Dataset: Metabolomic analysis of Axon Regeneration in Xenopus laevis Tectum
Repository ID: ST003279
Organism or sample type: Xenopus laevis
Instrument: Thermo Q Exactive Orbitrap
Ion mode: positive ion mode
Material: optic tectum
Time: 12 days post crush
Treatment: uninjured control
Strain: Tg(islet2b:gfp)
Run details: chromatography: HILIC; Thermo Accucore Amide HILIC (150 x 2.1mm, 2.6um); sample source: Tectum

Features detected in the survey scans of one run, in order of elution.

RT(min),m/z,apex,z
2.31,664.4609,7.2e5,1
2.31,116.1069,7.0e5,-
2.31,133.0758,7.0e5,-
2.31,132.1017,7.0e5,-
2.31,525.2864,6.3e5,1
2.31,212.1486,6.3e5,-
2.31,597.3380,6.2e5,1
2.31,277.1131,6.2e5,-
2.31,342.3356,6.0e5,-
2.31,569.3124,6.0e5,1
2.31,119.0853,5.9e5,-
2.31,366.2910,5.7e5,1
2.31,613.3384,5.5e5,1
2.31,444.3304,5.5e5,1
2.31,314.3042,5.3e5,1
2.31,631.2991,5.3e5,1
2.31,233.0779,5.3e5,-
2.31,198.0971,5.2e5,-
2.31,337.1452,5.1e5,1
2.31,587.2729,5.1e5,-
2.31,368.4239,5.0e5,1
2.31,641.3640,5.0e5,-
2.31,698.4218,4.9e5,1
2.31,308.2421,4.8e5,-
2.31,195.1222,4.8e5,-
2.31,414.1464,4.7e5,-
2.31,141.1382,4.6e5,-
2.31,313.3202,4.6e5,1
2.31,303.1404,4.6e5,-
2.31,657.3645,4.5e5,1
2.31,123.0789,4.5e5,-
2.31,493.3119,4.5e5,1
2.31,372.2579,4.5e5,-
2.31,270.2783,4.4e5,-
2.31,296.2937,4.4e5,-
2.31,708.4868,4.4e5,1
2.31,701.3907,4.4e5,1
2.31,478.2916,4.4e5,1
2.31,91.0544,4.3e5,-
2.31,69.0453,4.3e5,-
2.31,130.1588,4.3e5,-
2.31,675.3246,4.2e5,-
2.31,119.1178,4.2e5,-
2.31,312.2885,4.1e5,-
2.31,348.3249,4.0e5,1
2.31,182.1898,3.9e5,-
2.31,242.2834,3.9e5,-
2.31,144.9818,3.9e5,-
2.31,132.0029,3.9e5,-
2.31,196.2054,3.8e5,-
2.31,761.3909,3.7e5,1
2.31,239.1481,3.7e5,-
2.31,421.3157,3.7e5,1
2.31,543.2467,3.6e5,-
2.31,509.2861,3.6e5,-
2.31,752.5134,3.6e5,1
2.31,313.1974,3.5e5,-
2.31,153.1382,3.5e5,-
2.31,338.2598,3.5e5,-
2.31,742.4475,3.3e5,1
2.31,537.3378,3.3e5,-
2.31,371.0910,3.3e5,-
2.31,285.3271,3.3e5,-
2.31,449.2858,3.3e5,-
2.31,527.2729,3.2e5,-
2.31,215.1248,3.1e5,-
2.31,268.2109,3.1e5,-
2.31,319.1143,3.0e5,-
2.31,462.3482,3.0e5,-
2.31,685.3904,3.0e5,-
2.31,342.2110,3.0e5,-
2.31,270.3145,3.0e5,-
2.31,271.2735,2.9e5,-
2.31,331.2079,2.9e5,-
2.31,258.2783,2.9e5,-
2.31,483.2468,2.9e5,-
2.31,386.2371,2.8e5,-
2.31,786.4737,2.7e5,1
2.31,393.2847,2.7e5,-
2.31,155.1441,2.7e5,-
2.31,581.3643,2.6e5,-
2.31,195.1487,2.6e5,-
2.31,330.3143,2.6e5,-
2.31,407.1666,2.5e5,-
2.31,451.1925,2.5e5,-
2.31,299.3048,2.5e5,-
2.31,362.2466,2.5e5,1
2.31,363.1404,2.4e5,-
2.31,326.2161,2.4e5,-
2.31,340.3200,2.4e5,-
2.31,347.1666,2.3e5,-
2.31,719.3504,2.3e5,-
2.31,387.0860,2.3e5,-
2.31,160.1328,2.3e5,-
2.31,368.3511,2.3e5,-
2.31,114.1277,2.3e5,-
2.31,127.1228,2.2e5,-
2.31,312.3614,2.2e5,-
2.31,97.0762,2.2e5,-
2.31,482.4036,2.1e5,-
2.31,472.3616,2.1e5,-
2.31,430.2424,2.1e5,-
2.31,498.3983,2.1e5,-
2.31,336.2730,2.1e5,-
2.31,302.2834,2.1e5,-
2.31,526.4295,2.0e5,-
2.31,571.2993,2.0e5,-
2.31,254.2835,2.0e5,-
2.31,424.3617,2.0e5,-
2.31,474.2894,1.9e5,-
2.31,430.2632,1.9e5,-
2.31,71.0820,1.9e5,-
2.31,512.4137,1.9e5,-
2.31,606.3675,1.9e5,-
2.31,359.2214,1.9e5,-
2.31,745.4168,1.8e5,-
2.31,150.1274,1.8e5,-
2.31,518.3155,1.8e5,-
2.31,547.3590,1.8e5,-
2.31,465.2598,1.8e5,-
2.31,391.1924,1.7e5,-
2.31,548.3622,1.7e5,-
2.31,244.1899,1.7e5,-
2.31,283.1741,1.7e5,-
2.31,438.3776,1.7e5,-
2.31,333.3285,1.6e5,-
2.31,336.2360,1.6e5,-
2.31,484.3828,1.6e5,-
2.31,272.2939,1.6e5,-
2.31,468.3880,1.6e5,-
2.31,400.3044,1.6e5,-
2.31,556.4400,1.6e5,-
2.31,394.3514,1.6e5,-
2.31,91.0535,1.5e5,-
2.31,77.3809,1.5e5,-
2.31,158.1535,1.5e5,-
2.31,516.3879,1.5e5,-
2.31,636.4141,1.5e5,-
2.31,669.4166,1.5e5,-
2.31,134.0960,1.5e5,-
2.31,562.3413,1.5e5,-
2.31,202.1796,1.5e5,-
2.31,625.3902,1.5e5,-
2.31,506.3229,1.4e5,-
2.31,529.2699,1.4e5,-
2.31,405.0520,1.4e5,-
2.31,659.3506,1.3e5,-
2.31,328.3198,1.3e5,-
2.31,72.4892,1.3e5,-
2.31,570.4554,1.3e5,-
2.31,173.0780,1.2e5,-
2.31,396.3307,1.2e5,-
2.31,495.0888,1.2e5,-
2.31,197.2088,1.2e5,-
2.31,454.3723,1.2e5,-
2.31,487.3591,1.2e5,-
2.31,129.1384,1.2e5,-
2.31,67.5974,1.2e5,-
2.31,155.1174,1.2e5,-
2.31,148.0964,1.2e5,-
2.31,615.3249,1.2e5,-
2.31,87.7136,1.2e5,-
2.31,410.3464,1.2e5,-
2.31,478.3104,1.2e5,-
2.31,230.2472,1.2e5,-
2.31,144.1379,1.1e5,-
2.31,630.4765,1.1e5,-
2.31,449.3472,1.1e5,-
2.31,252.1433,1.1e5,-
2.31,376.3562,1.1e5,-
2.31,334.2860,1.1e5,-
2.31,724.4664,1.1e5,-
2.31,528.4091,1.1e5,-
2.31,193.1331,1.1e5,-
2.31,830.4997,1.1e5,-
2.31,443.3329,1.1e5,-
2.31,550.3492,1.0e5,-
2.31,276.2678,1.0e5,-
2.31,366.3200,1.0e5,-
2.31,600.4658,1.0e5,-
2.31,614.4817,1.0e5,-
2.31,550.6266,9.9e4,-
2.31,592.3881,9.5e4,-
2.31,200.2367,9.4e4,-
2.40,696.4351,1.5e6,1
2.40,87.0920,1.1e6,-
2.40,564.3569,1.1e6,-
2.40,608.3829,1.0e6,-
2.40,95.0606,9.7e5,-
2.40,205.0788,8.9e5,-
2.40,324.1499,8.7e5,-
2.40,81.0451,8.6e5,-
2.40,79.9901,7.7e5,-
2.40,300.3249,7.2e5,1
2.40,177.0878,5.8e5,-
2.40,88.1124,5.6e5,-
2.40,318.2910,5.2e5,-
2.40,352.1811,4.9e5,1
2.40,576.4085,4.7e5,1
2.40,125.1071,4.5e5,-
